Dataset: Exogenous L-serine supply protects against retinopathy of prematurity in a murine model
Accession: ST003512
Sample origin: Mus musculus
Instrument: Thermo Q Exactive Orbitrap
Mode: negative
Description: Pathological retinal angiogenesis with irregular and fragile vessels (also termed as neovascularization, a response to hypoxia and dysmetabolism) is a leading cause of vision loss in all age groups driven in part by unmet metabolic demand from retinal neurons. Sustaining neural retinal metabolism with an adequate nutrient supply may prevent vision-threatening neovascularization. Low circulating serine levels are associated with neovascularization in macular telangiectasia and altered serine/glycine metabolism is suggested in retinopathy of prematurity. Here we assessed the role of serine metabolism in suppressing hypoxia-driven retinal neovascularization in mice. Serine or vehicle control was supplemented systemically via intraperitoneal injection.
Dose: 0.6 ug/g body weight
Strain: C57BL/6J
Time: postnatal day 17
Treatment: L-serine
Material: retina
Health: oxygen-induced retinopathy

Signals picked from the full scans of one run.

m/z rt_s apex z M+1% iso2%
71.0126 7 7.0e4 - - -
241.2160 7 6.0e4 - - -
72.0078 7 4.5e4 - - -
330.9984 7 3.7e4 - - -
196.9928 10 9.9e4 - - -
91.0208 10 9.9e4 - - -
96.9761 10 8.4e4 - - -
173.9560 10 5.3e4 - - -
174.9532 10 4.1e4 - - -
163.1113 10 3.0e4 - - -
156.9427 10 2.4e4 - - -
208.9332 10 1.8e4 - - -
176.9277 10 1.4e4 - - -
210.9124 10 1.2e4 - - -
194.9043 12 8.4e4 - - -
194.9383 12 6.4e4 - - -
499.1482 12 3.1e4 - - -
485.1325 12 3.1e4 - - -
257.2385 12 2.3e4 - - -
353.2142 12 1.3e4 - - -
235.9522 12 1.3e4 - - -
105.9346 13 6.4e4 - - -
134.0457 13 5.9e4 - - -
233.9229 13 2.0e4 - - -
203.8329 13 1.2e4 - - -
232.9233 15 1.0e5 - - -
292.8902 16 5.0e4 - - -
310.9007 16 3.7e4 - - -
155.9454 16 3.3e4 - - -
513.1637 16 3.0e4 - - -
195.9044 16 1.5e4 - - -
94.9623 17 2.7e4 - - -
117.0192 20 5.7e4 - - -
151.0497 20 3.4e4 - - -
78.3847 20 2.0e4 - - -
192.0763 20 1.8e4 - - -
143.0811 20 1.2e4 - - -
124.0137 20 1.2e4 - - -
92.0128 20 1.1e4 - - -
106.0196 22 9.4e4 - - -
132.0189 22 2.7e4 - - -
162.0294 22 2.6e4 - - -
187.1073 22 1.5e4 - - -
153.0654 23 1.8e4 - - -
120.0315 23 1.7e4 - - -
197.9924 23 1.4e4 - - -
221.0294 23 1.3e4 - - -
115.9382 23 1.2e4 - - -
254.1035 23 1.2e4 - - -
133.9902 24 4.0e4 - - -
221.8637 24 1.8e4 - - -
191.0753 24 1.4e4 - - -
109.0598 24 1.2e4 - - -
106.0591 25 9.0e4 - - -
239.1037 25 5.4e4 - - -
123.0185 25 3.9e4 - - -
176.0451 25 3.3e4 - - -
107.0547 25 2.7e4 - - -
233.9833 25 1.9e4 - - -
115.5785 25 1.7e4 - - -
157.3151 25 1.6e4 - - -
273.1094 25 1.6e4 - - -
156.0400 25 1.4e4 - - -
78.3543 25 1.4e4 - - -
103.0288 25 1.4e4 - - -
143.0473 25 1.2e4 - - -
125.8976 27 2.1e4 - - -
88.4895 27 2.0e4 - - -
233.1030 27 1.3e4 - - -
186.0851 27 1.3e4 - - -
216.0513 29 1.3e4 - - -
164.0643 31 4.6e4 - - -
122.0538 31 3.9e4 - - -
215.1036 31 2.5e4 - - -
82.9528 31 1.6e4 - - -
90.5219 31 1.4e4 - - -
257.0781 31 1.3e4 - - -
140.0450 32 5.3e4 - - -
150.0294 32 5.0e4 - - -
84.0272 32 3.8e4 - - -
203.0753 32 1.8e4 - - -
72.0078 32 1.5e4 - - -
162.0851 32 1.2e4 - - -
231.0873 32 1.2e4 - - -
106.0590 33 1.0e5 - - -
158.0582 33 1.4e4 - - -
109.0597 33 1.2e4 - - -
196.0614 36 1.0e5 - - -
142.0396 36 9.5e4 - - -
174.0658 36 9.4e4 - - -
117.0192 36 8.7e4 - - -
143.0348 36 8.2e4 - - -
224.0928 36 5.4e4 - - -
117.0444 36 5.1e4 - - -
158.0344 36 5.0e4 - - -
119.0474 36 3.8e4 - - -
175.0974 36 2.9e4 - - -
176.0644 36 2.7e4 - - -
156.0300 36 1.9e4 - - -
167.0347 36 1.7e4 - - -
